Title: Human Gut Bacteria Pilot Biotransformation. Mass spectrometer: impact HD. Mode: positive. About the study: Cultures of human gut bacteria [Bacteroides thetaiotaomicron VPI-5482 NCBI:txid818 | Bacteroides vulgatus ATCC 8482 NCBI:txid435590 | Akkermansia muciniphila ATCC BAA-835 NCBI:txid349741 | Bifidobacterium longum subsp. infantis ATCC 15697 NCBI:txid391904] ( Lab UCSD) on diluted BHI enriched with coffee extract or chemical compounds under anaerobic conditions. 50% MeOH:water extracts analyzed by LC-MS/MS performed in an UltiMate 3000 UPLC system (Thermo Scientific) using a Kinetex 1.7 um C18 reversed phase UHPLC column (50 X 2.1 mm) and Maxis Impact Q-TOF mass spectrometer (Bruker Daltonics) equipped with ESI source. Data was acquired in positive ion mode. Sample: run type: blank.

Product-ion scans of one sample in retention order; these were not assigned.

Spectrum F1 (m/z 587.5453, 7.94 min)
# mz | height
130.1197 | 5
181.0530 | 7
184.8587 | 6
209.0478 | 7
255.0994 | 6
362.1758 | 23
418.2395 | 47
419.2453 | 12
474.3086 | 108
475.3093 | 36
519.2611 | 14
530.3740 | 52
531.3762 | 15
531.4827 | 15
532.3788 | 6
579.9158 | 6
584.5044 | 7
585.2973 | 5
585.4481 | 106
587.5454 | 999

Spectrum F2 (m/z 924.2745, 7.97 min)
# mz | height
167.0211 | 84
223.0379 | 192
225.0182 | 64
239.0721 | 64
284.9902 | 120
297.0635 | 104
299.0440 | 381
300.0453 | 96
355.0561 | 999
356.0570 | 335
357.0540 | 181
359.0155 | 406
360.0161 | 130
361.0123 | 72
371.0889 | 502
372.0894 | 159
373.0802 | 118
429.0807 | 350
430.0798 | 151
431.0777 | 89
445.1122 | 156
446.1126 | 70

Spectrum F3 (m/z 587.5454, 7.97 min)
# mz | height
80.8947 | 7
109.0543 | 6
123.0017 | 5
159.0059 | 6
174.9984 | 10
197.0476 | 7
313.1523 | 5
362.1742 | 10
418.2433 | 42
419.2532 | 8
474.3077 | 84
475.3089 | 20
486.3524 | 5
519.2599 | 15
530.3750 | 57
531.3719 | 17
531.4787 | 9
545.0043 | 6
584.3882 | 5
585.3737 | 5
585.4435 | 102
587.5459 | 999

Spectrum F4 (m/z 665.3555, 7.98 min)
# mz | height
169.0115 | 50
181.0477 | 65
217.0934 | 44
337.0894 | 67
439.1948 | 282
451.2726 | 44
495.2595 | 561
496.2591 | 296
497.2626 | 50
519.2501 | 47
551.3284 | 453
552.3304 | 210
553.3397 | 104
586.4560 | 54
587.5455 | 125
607.3878 | 193
608.4015 | 108
609.4100 | 58
662.3637 | 54
663.3356 | 55
663.4587 | 151
665.3561 | 999

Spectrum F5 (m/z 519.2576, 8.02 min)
# mz | height
132.9528 | 36
209.0470 | 25
237.0878 | 23
459.3650 | 30
517.3533 | 47
517.3807 | 55
517.4577 | 34
519.2596 | 999

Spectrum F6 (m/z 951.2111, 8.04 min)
# mz | height
359.0452 | 60
433.0670 | 373
434.0676 | 159
435.0661 | 59
467.0961 | 331
468.0966 | 122
469.0924 | 60
507.0918 | 197
508.0896 | 50
541.1179 | 999
542.1194 | 451
543.1169 | 315
544.1168 | 124
615.1384 | 252
616.1375 | 121
617.1406 | 95

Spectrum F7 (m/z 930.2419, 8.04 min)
# mz | height
223.0376 | 331
284.9908 | 168
299.0456 | 484
300.0464 | 316
301.0430 | 277
355.0568 | 999
356.0585 | 833
357.0554 | 933
358.0566 | 333
359.0161 | 415
359.0536 | 154
360.0166 | 330
361.0144 | 399
371.0890 | 413
372.0917 | 338
373.0867 | 492
374.0838 | 182
429.0811 | 263
430.0821 | 239
431.0786 | 363
432.0811 | 200
930.2306 | 397

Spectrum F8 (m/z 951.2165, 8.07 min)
# mz | height
285.0186 | 59
359.0490 | 50
433.0670 | 450
434.0692 | 120
435.0670 | 80
467.0963 | 336
468.0950 | 143
469.0926 | 82
507.0931 | 134
508.0918 | 56
509.0933 | 53
541.1187 | 999
542.1188 | 502
543.1147 | 344
544.1199 | 73
615.1396 | 249
616.1412 | 176
617.1369 | 72
618.1358 | 41

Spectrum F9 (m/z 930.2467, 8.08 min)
# mz | height
223.0389 | 369
225.0362 | 153
284.9910 | 223
299.0455 | 457
300.0459 | 250
301.0421 | 269
355.0583 | 999
356.0586 | 828
357.0570 | 924
358.0561 | 381
359.0164 | 424
360.0152 | 268
361.0164 | 351
371.0910 | 446
372.0914 | 319
373.0879 | 455
374.0873 | 230
429.0810 | 174
430.0821 | 264
431.0799 | 349
447.1130 | 170
930.2345 | 346

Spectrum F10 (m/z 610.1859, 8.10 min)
# mz | height
91.0080 | 66
149.0083 | 103
167.0221 | 257
221.0594 | 61
239.0716 | 503
240.0704 | 74
266.9803 | 67
284.9909 | 354
285.9917 | 85
299.0455 | 407
300.0468 | 111
301.0438 | 66
303.0044 | 66
344.9637 | 89
355.0587 | 999
356.0587 | 334
357.0579 | 154
373.0679 | 71
415.0301 | 103
418.9851 | 186
419.9914 | 68
608.4205 | 75

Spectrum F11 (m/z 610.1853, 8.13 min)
# mz | height
91.0076 | 77
149.0087 | 113
167.0220 | 301
221.0618 | 119
225.0188 | 77
239.0725 | 594
240.0725 | 106
284.9933 | 357
285.9931 | 89
286.9890 | 81
299.0457 | 516
300.0459 | 117
301.0437 | 84
303.0049 | 72
344.9640 | 82
355.0589 | 999
356.0599 | 374
357.0548 | 191
373.0709 | 89
415.0298 | 109
418.9888 | 234
419.9893 | 94

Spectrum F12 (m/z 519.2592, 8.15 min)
# mz | height
90.9324 | 23
104.9463 | 42
123.0404 | 25
132.9487 | 26
191.0020 | 24
255.1061 | 26
417.2890 | 24
461.3154 | 43
517.2737 | 50
517.3072 | 51
517.3710 | 65
519.2588 | 999

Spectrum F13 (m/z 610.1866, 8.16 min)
# mz | height
72.9932 | 75
91.0086 | 74
149.0089 | 165
167.0224 | 286
221.0596 | 95
239.0729 | 514
240.0736 | 127
284.9926 | 444
285.9930 | 89
286.9928 | 77
299.0461 | 633
300.0474 | 129
301.0442 | 86
303.0042 | 99
344.9663 | 67
355.0588 | 999
356.0596 | 378
357.0561 | 224
373.0711 | 93
415.0298 | 118
418.9871 | 237
419.9878 | 89

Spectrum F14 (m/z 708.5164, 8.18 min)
# mz | height
195.0719 | 56
291.2202 | 53
439.1953 | 160
455.2943 | 193
495.2619 | 605
496.2645 | 165
497.2745 | 76
551.3286 | 981
552.3307 | 298
553.3376 | 134
554.3329 | 50
607.3935 | 999
608.3936 | 450
625.4575 | 59
663.4578 | 724
664.4627 | 448
665.4705 | 75
669.4133 | 287
670.4131 | 182
693.5509 | 55
705.4481 | 53
705.5034 | 62

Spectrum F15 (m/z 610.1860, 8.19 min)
# mz | height
72.9922 | 79
91.0077 | 71
149.0092 | 168
167.0224 | 290
221.0591 | 78
225.0175 | 69
239.0717 | 582
240.0737 | 140
241.0702 | 60
284.9922 | 441
285.9919 | 74
299.0453 | 464
300.0466 | 130
301.0443 | 75
303.0055 | 102
344.9659 | 86
355.0587 | 999
356.0590 | 349
357.0576 | 245
415.0297 | 116
418.9887 | 205
420.9869 | 62

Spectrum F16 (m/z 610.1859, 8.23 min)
# mz | height
72.9922 | 64
149.0083 | 127
167.0226 | 278
221.0605 | 87
225.0188 | 78
239.0724 | 512
240.0737 | 112
241.0688 | 70
284.9918 | 355
285.9928 | 95
299.0452 | 465
300.0465 | 143
301.0420 | 68
303.0038 | 96
344.9639 | 86
355.0585 | 999
356.0586 | 385
357.0570 | 207
373.0712 | 74
415.0288 | 101
418.9879 | 204
419.9887 | 80

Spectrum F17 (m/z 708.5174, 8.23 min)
# mz | height
439.1982 | 96
495.2637 | 673
496.2691 | 204
497.2690 | 43
551.3288 | 882
552.3325 | 327
553.3354 | 56
607.3929 | 999
608.3968 | 370
609.4000 | 106
663.4577 | 771
664.4603 | 376
665.4626 | 84
708.5178 | 47

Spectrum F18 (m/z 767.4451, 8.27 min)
# mz | height
102.0811 | 199
685.4394 | 999
686.4440 | 475
687.4480 | 101

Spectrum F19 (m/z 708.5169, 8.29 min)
# mz | height
439.1986 | 91
495.2617 | 663
496.2646 | 234
497.2671 | 44
551.3285 | 889
552.3312 | 340
553.3378 | 91
607.3924 | 999
608.3956 | 417
609.3978 | 93
663.4566 | 697
664.4601 | 337
665.4677 | 68

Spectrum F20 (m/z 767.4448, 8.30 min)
# mz | height
102.0814 | 187
685.4395 | 999
686.4426 | 452
687.4467 | 91

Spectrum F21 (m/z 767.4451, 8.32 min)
# mz | height
102.0814 | 165
685.4399 | 999
686.4434 | 479
687.4474 | 107

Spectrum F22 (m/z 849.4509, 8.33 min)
# mz | height
186.9646 | 53
685.4399 | 999
686.4423 | 449
687.4451 | 105

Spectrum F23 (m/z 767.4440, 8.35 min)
# mz | height
102.0813 | 201
685.4393 | 999
686.4429 | 448
687.4470 | 114

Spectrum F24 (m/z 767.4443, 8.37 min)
# mz | height
102.0812 | 192
685.4385 | 999
686.4431 | 502
687.4460 | 119

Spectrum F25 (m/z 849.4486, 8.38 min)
# mz | height
104.9473 | 43
186.9661 | 65
685.4396 | 999
686.4440 | 469
687.4470 | 154

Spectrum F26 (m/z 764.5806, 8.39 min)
# mz | height
100.0660 | 64
102.0810 | 331
685.4388 | 999
686.4431 | 303
687.4462 | 45

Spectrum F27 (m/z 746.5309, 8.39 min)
# mz | height
83.0088 | 61
84.0293 | 400
86.0462 | 90
88.0608 | 130
551.3331 | 61
663.4584 | 69
685.4406 | 999
686.4435 | 618
687.4502 | 130

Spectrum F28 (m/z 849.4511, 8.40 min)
# mz | height
186.9658 | 55
685.4383 | 999
686.4412 | 461
687.4448 | 106

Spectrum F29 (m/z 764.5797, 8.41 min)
# mz | height
100.0651 | 40
102.0811 | 308
685.4391 | 999
686.4418 | 303
687.4490 | 50

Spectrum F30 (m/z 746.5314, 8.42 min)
# mz | height
80.8949 | 45
83.0081 | 67
84.0296 | 484
86.0463 | 69
88.0615 | 94
551.3320 | 43
607.3892 | 79
663.4501 | 64
685.4383 | 999
686.4406 | 543
687.4426 | 115

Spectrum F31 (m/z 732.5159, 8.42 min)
# mz | height
70.0098 | 113
74.0415 | 77
495.2619 | 148
496.2690 | 51
551.3306 | 191
552.3245 | 46
607.3912 | 193
608.3963 | 60
663.4557 | 171
664.4541 | 43
686.4468 | 50
687.4474 | 327
688.4503 | 999
689.4527 | 209

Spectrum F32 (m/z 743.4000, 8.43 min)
# mz | height
80.8957 | 41
84.0303 | 283
495.2614 | 99
551.3245 | 150
552.3361 | 71
607.3914 | 117
663.4612 | 83
664.4586 | 63
685.4394 | 999
686.4409 | 488
687.4477 | 74
688.4599 | 44

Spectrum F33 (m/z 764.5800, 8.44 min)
# mz | height
100.0651 | 46
102.0813 | 311
685.4393 | 999
686.4407 | 332
687.4444 | 44

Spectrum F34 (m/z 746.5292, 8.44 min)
# mz | height
84.0292 | 313
85.0340 | 49
86.0459 | 85
88.0620 | 63
551.3252 | 41
607.3969 | 95
663.4633 | 56
685.4385 | 999
686.4438 | 626
687.4456 | 187

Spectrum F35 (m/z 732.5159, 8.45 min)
# mz | height
70.0101 | 152
72.0257 | 43
74.0421 | 118
495.2626 | 99
551.3282 | 178
552.3279 | 48
607.3937 | 265
608.3949 | 62
663.4557 | 125
664.4688 | 45
687.4438 | 211
688.4487 | 999
689.4506 | 203

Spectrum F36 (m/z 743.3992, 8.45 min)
# mz | height
84.0298 | 166
495.2640 | 103
551.3262 | 105
607.3922 | 79
663.4495 | 62
685.4388 | 999
686.4440 | 430
687.4419 | 130

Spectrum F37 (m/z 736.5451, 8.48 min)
# mz | height
70.0088 | 144
74.0423 | 887
75.0471 | 44
495.2588 | 456
496.2656 | 190
497.2608 | 48
527.2851 | 42
551.3251 | 888
552.3311 | 300
553.3329 | 101
607.2869 | 46
607.3923 | 999
608.3954 | 397
609.3857 | 51
663.4565 | 597
664.4568 | 388
665.4587 | 57
685.4412 | 87

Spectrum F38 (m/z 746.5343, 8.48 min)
# mz | height
80.8960 | 55
84.0295 | 496
86.0457 | 113
88.0623 | 188
551.3260 | 62
607.3934 | 92
663.4637 | 41
685.4388 | 999
686.4420 | 643
687.4457 | 143

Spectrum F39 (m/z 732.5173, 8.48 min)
# mz | height
70.0093 | 124
74.0419 | 72
495.2628 | 118
496.2617 | 45
551.3268 | 207
552.3289 | 55
607.3926 | 264
608.3947 | 81
663.4511 | 191
664.4592 | 65
686.4441 | 47
687.4456 | 307
688.4479 | 999
689.4506 | 213
690.4490 | 41

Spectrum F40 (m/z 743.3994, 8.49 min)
# mz | height
84.0295 | 217
551.3209 | 60
607.3887 | 67
663.4534 | 59
685.4366 | 999
686.4432 | 504
687.4408 | 96

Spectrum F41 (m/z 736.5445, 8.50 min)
# mz | height
72.0257 | 77
74.0422 | 937
439.1926 | 128
440.2004 | 52
495.2657 | 525
496.2652 | 226
497.2733 | 110
551.3282 | 999
552.3304 | 412
553.3417 | 54
607.3933 | 979
608.3972 | 587
609.3994 | 132
663.4576 | 797
664.4600 | 504
665.4609 | 71

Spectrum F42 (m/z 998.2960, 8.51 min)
# mz | height
223.0376 | 186
239.0725 | 69
284.9907 | 99
297.0657 | 120
299.0451 | 410
300.0465 | 109
337.0900 | 111
355.0581 | 999
356.0591 | 348
357.0549 | 188
359.0167 | 351
360.0163 | 126
361.0146 | 79
371.0903 | 662
372.0910 | 208
373.0799 | 150
429.0816 | 419
430.0811 | 185
431.0793 | 73
445.1137 | 217
446.1131 | 95
503.1023 | 75

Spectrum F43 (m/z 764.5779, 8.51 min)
# mz | height
100.0646 | 90
102.0813 | 419
103.0832 | 44
685.4399 | 999
686.4446 | 328
687.4449 | 50

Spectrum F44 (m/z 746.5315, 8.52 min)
# mz | height
80.8955 | 50
83.0091 | 49
84.0297 | 370
85.0330 | 42
86.0466 | 101
88.0622 | 147
495.2650 | 44
551.3238 | 50
607.3902 | 43
663.4573 | 76
685.4385 | 999
686.4418 | 499
687.4416 | 164
703.4313 | 92

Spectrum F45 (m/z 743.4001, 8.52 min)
# mz | height
84.0293 | 194
607.3930 | 62
685.4405 | 999
686.4413 | 451
687.4471 | 90
703.4305 | 50

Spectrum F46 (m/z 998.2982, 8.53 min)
# mz | height
167.0218 | 69
223.0387 | 197
239.0717 | 77
284.9910 | 86
297.0658 | 113
299.0449 | 369
300.0462 | 99
337.0934 | 91
355.0580 | 999
356.0595 | 323
357.0560 | 172
359.0160 | 348
360.0161 | 122
371.0902 | 628
372.0906 | 209
373.0849 | 144
429.0817 | 385
430.0832 | 154
431.0809 | 86
445.1144 | 221
446.1164 | 86
503.1067 | 75

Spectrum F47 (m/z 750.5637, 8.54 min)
# mz | height
84.0298 | 165
85.0309 | 74
86.0457 | 207
88.0236 | 42
88.0619 | 999
89.0659 | 42
90.0411 | 137
495.2635 | 92
496.2697 | 94
551.3293 | 255
552.3354 | 146
607.3936 | 368
608.3946 | 157
663.4560 | 307
664.4681 | 93
665.4584 | 49
685.4397 | 820
686.4426 | 307
687.4414 | 119

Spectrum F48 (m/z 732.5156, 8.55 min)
# mz | height
68.9896 | 69
70.0082 | 55
74.0433 | 133
495.2599 | 115
496.2649 | 49
551.3231 | 236
552.3266 | 64
607.3925 | 280
608.4011 | 56
663.4594 | 269
664.4598 | 55
686.4396 | 69
687.4445 | 310
688.4496 | 999
689.4538 | 160

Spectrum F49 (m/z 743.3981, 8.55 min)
# mz | height
84.0298 | 166
551.3263 | 49
663.4606 | 47
685.4406 | 999
686.4439 | 430
687.4482 | 75
703.4365 | 85
704.4304 | 44

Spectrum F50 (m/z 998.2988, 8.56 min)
# mz | height
167.0230 | 82
223.0379 | 181
239.0725 | 75
284.9906 | 100
297.0651 | 119
299.0454 | 426
300.0457 | 96
355.0581 | 999
356.0588 | 351
357.0556 | 195
359.0166 | 362
360.0169 | 136
361.0139 | 64
371.0902 | 549
372.0911 | 190
373.0831 | 150
429.0813 | 371
430.0820 | 179
431.0795 | 115
445.1123 | 199
446.1165 | 78
503.1037 | 70

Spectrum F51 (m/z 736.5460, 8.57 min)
# mz | height
70.0105 | 45
72.0266 | 68
74.0421 | 735
75.0425 | 47
439.1982 | 50
440.2246 | 47
495.2588 | 586
496.2695 | 142
497.2714 | 42
551.3270 | 999
552.3309 | 366
553.3383 | 52
554.3315 | 44
559.5190 | 82
560.5236 | 51
607.3914 | 936
608.3964 | 324
609.4022 | 60
663.4553 | 643
664.4574 | 377
733.5555 | 69
736.5413 | 74

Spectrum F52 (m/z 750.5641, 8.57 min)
# mz | height
84.0288 | 153
86.0459 | 417
87.0492 | 77
88.0284 | 75
88.0618 | 999
90.0430 | 114
283.2465 | 82
311.2726 | 44
495.2634 | 161
496.2600 | 46
551.3258 | 193
552.3259 | 155
587.5427 | 49
607.3922 | 406
608.3962 | 124
609.3968 | 61
663.4594 | 374
664.4623 | 141
685.4417 | 634
686.4382 | 247
687.4398 | 137
747.5280 | 49

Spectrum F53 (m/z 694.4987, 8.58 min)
# mz | height
245.0695 | 44
439.2007 | 124
440.1995 | 86
495.2614 | 943
496.2655 | 229
497.2752 | 57
513.2618 | 76
551.3276 | 999
552.3334 | 357
553.3364 | 88
559.5139 | 58
607.3922 | 933
608.3943 | 556
609.3943 | 91
625.3835 | 54
663.4578 | 643
664.4592 | 295
665.4681 | 77
682.4621 | 47

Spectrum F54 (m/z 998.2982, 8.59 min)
# mz | height
167.0225 | 88
223.0387 | 200
239.0712 | 69
284.9906 | 108
297.0653 | 113
299.0453 | 396
300.0461 | 103
337.0921 | 67
355.0575 | 999
356.0583 | 356
357.0551 | 219
359.0168 | 357
360.0179 | 121
371.0900 | 556
372.0911 | 190
373.0817 | 123
415.0279 | 67
429.0809 | 379
430.0811 | 138
431.0798 | 90
445.1131 | 190
446.1140 | 88

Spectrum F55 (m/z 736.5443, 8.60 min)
# mz | height
72.0253 | 75
74.0424 | 662
174.9999 | 52
337.1473 | 49
355.1673 | 63
439.1971 | 149
495.2603 | 505
496.2682 | 255
551.3247 | 976
552.3226 | 267
553.3312 | 51
559.5073 | 90
560.5152 | 70
561.5232 | 99
607.3941 | 999
608.3977 | 385
609.3989 | 117
663.4583 | 743
664.4601 | 323
665.4688 | 141
685.4337 | 56
736.5422 | 57

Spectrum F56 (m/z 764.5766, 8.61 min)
# mz | height
100.0649 | 256
102.0810 | 552
551.3231 | 52
607.3911 | 71
663.4615 | 75
685.4380 | 999
686.4404 | 296
687.4419 | 58

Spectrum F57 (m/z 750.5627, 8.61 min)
# mz | height
84.0293 | 324
85.0325 | 85
86.0454 | 413
88.0618 | 999
89.0644 | 54
90.0428 | 130
283.2444 | 51
311.2765 | 123
495.2592 | 177
496.2791 | 93
519.2633 | 55
551.3224 | 359
552.3245 | 138
559.5111 | 75
588.5580 | 57
607.3901 | 192
608.3975 | 154
663.4554 | 307
664.4628 | 110
685.4413 | 505
686.4443 | 141
687.4401 | 104

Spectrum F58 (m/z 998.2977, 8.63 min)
# mz | height
223.0389 | 165
284.9913 | 117
297.0652 | 116
299.0450 | 341
300.0460 | 98
337.0918 | 68
355.0575 | 999
356.0586 | 338
357.0554 | 185
359.0154 | 338
360.0166 | 108
361.0157 | 69
371.0907 | 627
372.0919 | 216
373.0812 | 118
415.0282 | 71
429.0807 | 394
430.0821 | 124
431.0789 | 92
445.1124 | 205
446.1148 | 80
503.1057 | 74

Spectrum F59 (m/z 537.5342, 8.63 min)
# mz | height
281.2770 | 147
282.2610 | 999
283.2644 | 187
299.2894 | 210
300.2932 | 62

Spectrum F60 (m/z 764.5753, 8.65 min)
# mz | height
100.0652 | 422
102.0810 | 509
103.0838 | 41
551.3260 | 78
607.3914 | 90
663.4621 | 102
664.4582 | 50
685.4374 | 999
686.4413 | 300
687.4352 | 61
